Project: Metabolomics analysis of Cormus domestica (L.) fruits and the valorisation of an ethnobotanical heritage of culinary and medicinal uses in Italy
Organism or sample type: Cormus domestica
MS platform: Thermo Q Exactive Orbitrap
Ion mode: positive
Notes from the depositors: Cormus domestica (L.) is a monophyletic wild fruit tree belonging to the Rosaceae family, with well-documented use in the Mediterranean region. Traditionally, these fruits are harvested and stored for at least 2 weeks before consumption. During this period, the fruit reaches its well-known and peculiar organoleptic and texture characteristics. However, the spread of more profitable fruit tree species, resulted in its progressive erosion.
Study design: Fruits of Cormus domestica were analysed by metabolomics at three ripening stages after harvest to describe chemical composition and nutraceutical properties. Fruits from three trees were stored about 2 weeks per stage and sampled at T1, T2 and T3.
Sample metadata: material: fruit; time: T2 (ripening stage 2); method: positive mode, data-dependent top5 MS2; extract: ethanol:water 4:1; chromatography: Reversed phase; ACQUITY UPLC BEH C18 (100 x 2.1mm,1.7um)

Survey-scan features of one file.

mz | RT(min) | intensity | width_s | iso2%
417.2090 | 4.74 | 9.6e5 | 4 | -
241.1064 | 4.74 | 8.2e5 | 4 | -
329.1569 | 4.76 | 5.8e6 | 5 | -
411.1987 | 4.76 | 2.9e6 | 3 | -
389.2168 | 4.76 | 1.7e6 | 3 | -
127.1116 | 4.76 | 1.5e6 | 5 | -
295.1516 | 4.76 | 7.3e5 | 22 | -
191.1641 | 4.77 | 6.8e6 | 4 | -
353.1569 | 4.77 | 3.4e6 | 4 | -
155.1429 | 4.77 | 2.9e6 | 4 | -
183.0990 | 4.77 | 2.4e6 | 3 | -
137.1324 | 4.77 | 2.0e6 | 4 | -
593.2203 | 4.77 | 7.9e5 | 3 | -
391.1729 | 4.78 | 1.1e6 | 3 | -
221.0782 | 4.78 | 9.9e5 | 8 | -
213.1116 | 4.78 | 7.7e5 | 4 | -
235.0939 | 4.80 | 1.9e6 | 4 | -
229.1045 | 4.80 | 1.6e6 | 4 | -
259.0707 | 4.80 | 1.5e6 | 6 | -
195.1018 | 4.80 | 7.2e5 | 5 | -
334.2223 | 4.80 | 6.6e5 | 5 | -
265.1045 | 4.81 | 2.1e6 | 10 | -
181.0830 | 4.81 | 1.7e6 | 18 | -
162.9915 | 4.81 | 1.3e6 | 31 | -
288.1805 | 4.81 | 1.2e6 | 5 | -
260.1492 | 4.81 | 9.9e5 | 5 | -
209.0783 | 4.82 | 7.5e6 | 4 | -
191.0677 | 4.82 | 4.3e6 | 4 | -
269.1358 | 4.82 | 4.1e6 | 4 | -
306.1910 | 4.82 | 4.0e6 | 3 | -
278.1598 | 4.82 | 2.4e6 | 3 | -
109.0647 | 4.82 | 2.3e6 | 7 | -
299.0891 | 4.82 | 1.3e6 | 3 | -
413.1780 | 4.82 | 1.1e6 | 4 | -
232.1542 | 4.82 | 1.1e6 | 5 | -
204.1229 | 4.82 | 9.6e5 | 4 | -
134.9963 | 4.84 | 4.9e6 | 7 | -
196.0028 | 4.84 | 2.8e6 | 197 | -
277.1046 | 4.84 | 2.5e6 | 3 | -
141.0909 | 4.84 | 1.9e6 | 105 | -
345.1155 | 4.84 | 1.7e6 | 2 | -
300.1803 | 4.84 | 1.6e6 | 3 | -
505.2253 | 4.84 | 1.6e6 | 6 | -
293.1358 | 4.84 | 1.1e6 | 16 | -
272.1491 | 4.84 | 1.1e6 | 3 | -
231.0489 | 4.84 | 7.0e5 | 4 | -
409.1831 | 4.85 | 1.2e6 | 3 | -
252.0865 | 4.85 | 1.1e6 | 3 | -
389.1780 | 4.85 | 8.1e5 | 3 | -
183.0624 | 4.85 | 7.7e5 | 6 | -
227.0888 | 4.86 | 6.6e6 | 3 | -
205.1070 | 4.86 | 2.4e6 | 3 | -
187.0965 | 4.86 | 1.8e6 | 4 | -
173.0810 | 4.86 | 1.6e6 | 4 | -
155.0702 | 4.86 | 1.1e6 | 8 | -
271.1518 | 4.86 | 7.6e5 | 15 | -
221.0783 | 4.88 | 6.3e6 | 3 | -
211.1306 | 4.88 | 6.0e6 | 3 | -
207.0990 | 4.88 | 5.3e6 | 4 | -
139.0752 | 4.88 | 4.5e6 | 6 | -
167.1066 | 4.88 | 3.2e6 | 5 | -
111.0804 | 4.88 | 2.9e6 | 5 | -
115.0389 | 4.88 | 2.8e6 | 5 | -
153.1273 | 4.88 | 2.8e6 | 4 | -
244.1543 | 4.88 | 2.5e6 | 5 | -
279.1202 | 4.88 | 2.5e6 | 3 | -
417.2093 | 4.88 | 2.4e6 | 8 | -
135.1167 | 4.88 | 2.3e6 | 4 | -
125.0960 | 4.88 | 2.1e6 | 5 | -
230.1749 | 4.88 | 2.0e6 | 4 | -
297.1308 | 4.88 | 2.0e6 | 11 | -
302.1961 | 4.88 | 1.1e6 | 3 | -
193.0860 | 4.88 | 9.6e5 | 3 | -
409.1104 | 4.88 | 9.1e5 | 3 | -
281.1360 | 4.88 | 8.2e5 | 31 | -
193.1225 | 4.88 | 8.1e5 | 6 | -
199.0964 | 4.88 | 6.8e5 | 6 | -
373.1831 | 4.89 | 6.3e6 | 4 | -
274.2012 | 4.89 | 4.9e6 | 4 | -
223.0938 | 4.89 | 3.1e6 | 4 | -
285.1308 | 4.89 | 2.9e6 | 6 | -
246.1699 | 4.89 | 2.6e6 | 4 | -
229.1434 | 4.89 | 1.3e6 | 4 | -
147.1167 | 4.89 | 1.1e6 | 4 | -
171.1378 | 4.89 | 1.0e6 | 15 | -
229.0858 | 4.89 | 9.9e5 | 4 | -
239.0888 | 4.90 | 2.3e6 | 11 | -
116.1069 | 4.90 | 1.3e6 | 5 | -
411.1987 | 4.90 | 1.2e6 | 3 | -
297.1672 | 4.90 | 1.1e6 | 11 | -
115.0388 | 4.92 | 2.5e6 | 4 | -
253.1044 | 4.92 | 1.6e6 | 12 | -
211.0936 | 4.92 | 1.5e6 | 4 | -
199.1301 | 4.92 | 1.1e6 | 3 | -
227.1639 | 4.92 | 7.9e5 | 4 | -
251.0889 | 4.93 | 4.4e6 | 3 | -
432.2801 | 4.93 | 3.9e6 | 3 | -
437.2355 | 4.93 | 3.1e6 | 3 | -
246.1335 | 4.93 | 2.5e6 | 3 | -
253.1409 | 4.93 | 2.3e6 | 4 | -
